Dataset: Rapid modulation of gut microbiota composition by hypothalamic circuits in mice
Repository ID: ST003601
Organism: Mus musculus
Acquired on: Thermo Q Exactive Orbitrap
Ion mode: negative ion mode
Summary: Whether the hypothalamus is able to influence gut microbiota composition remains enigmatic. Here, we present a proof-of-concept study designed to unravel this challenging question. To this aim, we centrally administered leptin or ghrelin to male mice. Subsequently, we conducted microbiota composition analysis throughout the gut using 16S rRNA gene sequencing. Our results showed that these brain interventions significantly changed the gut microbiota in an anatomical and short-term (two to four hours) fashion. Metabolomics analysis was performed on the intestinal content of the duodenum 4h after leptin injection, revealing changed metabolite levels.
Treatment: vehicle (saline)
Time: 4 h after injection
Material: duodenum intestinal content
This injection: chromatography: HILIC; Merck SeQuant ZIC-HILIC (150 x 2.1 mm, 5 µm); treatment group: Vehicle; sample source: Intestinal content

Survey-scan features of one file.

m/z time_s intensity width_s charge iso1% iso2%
117.0571 81 5.9e7 10 - - -
129.0571 81 5.2e7 10 1 6 -
172.0991 81 2.1e7 10 - - -
103.0412 81 6.9e6 10 1 3 -
131.0726 81 5.7e6 13 - - -
83.0256 81 3.1e6 13 - - -
373.2597 81 1.1e6 10 - - -
187.0985 81 1.0e6 13 - - -
112.9564 81 9.5e5 10 - - -
145.0519 84 4.1e6 10 - - -
158.0834 84 3.1e6 13 - - -
375.2755 84 1.7e6 13 - - -
389.2548 84 1.4e6 10 - - -
222.0270 87 3.3e7 13 - - -
465.3046 87 2.3e7 10 - - -
190.0553 87 1.3e7 13 - - -
202.1093 87 2.0e6 16 - - -
128.0366 87 1.4e6 43 - - -
235.0649 87 1.2e6 10 - - -
451.2699 87 1.1e6 13 - - -
112.9870 91 2.5e8 13 1 2 -
135.9722 91 6.0e7 10 1 2 4
68.9958 91 1.4e7 13 - - -
89.0226 91 5.5e6 13 - - -
311.1685 91 2.9e6 10 - - -
453.2857 91 2.8e6 13 - - -
372.1853 91 2.5e6 16 - - -
86.0001 91 2.4e6 23 - - -
296.9814 91 2.1e6 20 - - -
325.1841 91 2.0e6 10 - - -
230.9973 91 2.0e6 13 - - -
124.9563 91 1.8e6 20 - - -
401.2190 91 1.4e6 26 - - -
178.0519 91 1.1e6 16 - - -
339.2000 91 1.1e6 10 - - -
116.9085 91 9.2e5 13 - - -
118.9054 91 9.1e5 13 - - -
385.2235 94 2.3e7 13 - - -
371.2080 94 1.9e7 10 - - -
130.0522 94 1.3e7 16 1 5 -
273.0201 94 1.2e7 16 1 6 -
135.0312 94 7.7e6 16 - - -
131.0362 94 3.7e6 10 - - -
129.0206 94 3.0e6 23 - - -
89.0281 94 2.5e6 13 - - -
147.0675 94 2.0e6 13 - - -
255.0098 94 1.7e6 16 - - -
89.0250 97 3.9e8 16 1 6 1
115.0413 97 2.3e6 16 - - -
363.0182 97 1.7e6 16 - - -
162.0242 97 1.4e6 10 - - -
321.0442 100 4.9e7 16 1 16 4
337.0390 100 8.7e6 13 1 13 4
260.0233 100 1.8e6 13 - - -
263.0406 100 1.3e6 13 - - -
204.9819 100 1.3e6 16 - - -
385.1869 100 1.0e6 10 - - -
208.9864 100 9.0e5 10 - - -
218.1039 104 2.7e7 10 1 10 -
254.0802 104 4.3e6 13 - - -
163.0260 104 3.9e6 13 - - -
281.0991 104 3.5e6 13 - - -
333.0077 104 3.0e6 13 - - -
207.0516 104 2.3e6 13 - - -
464.3020 104 1.7e6 10 - - -
426.1958 104 1.0e6 13 1 25 -
187.0256 107 9.1e5 13 - - -
61.9883 110 3.8e6 23 - - -
115.0050 110 3.7e6 10 - - -
259.1297 110 2.6e6 10 - - -
192.0345 110 1.6e6 13 - - -
462.2861 110 1.5e6 10 - - -
273.0377 110 1.2e6 17 - - -
117.0207 114 4.2e8 10 1 5 -
514.2840 114 9.3e6 20 1 31 4
267.0275 114 5.4e6 13 - - -
301.0153 114 4.9e6 10 - - -
478.2630 114 3.5e6 10 - - -
201.0889 114 3.0e6 10 - - -
351.0910 114 2.7e6 10 - - -
293.0634 114 2.7e6 13 - - -
482.2945 114 2.2e6 10 1 29 -
269.0246 114 1.8e6 13 - - -
274.0389 114 1.6e6 13 - - -
366.1020 114 1.5e6 13 - - -
346.1696 114 1.3e6 13 1 17 -
527.2677 114 9.5e5 13 1 31 -
111.0214 117 1.1e7 13 1 4 -
350.1070 117 1.3e6 13 - - -
175.0258 117 1.2e6 17 - - -
178.8814 117 9.5e5 10 - - -
264.0182 120 1.8e7 10 1 8 -
90.0285 120 1.9e6 17 - - -
231.9924 120 1.3e6 13 - - -
241.0125 124 1.0e8 13 1 8 31
173.0101 124 7.7e7 10 1 6 1
219.0153 124 5.0e7 10 1 8 4
142.9998 124 3.9e7 10 1 6 1
205.0361 124 3.3e7 10 1 7 -
251.0410 124 2.7e7 10 1 9 -
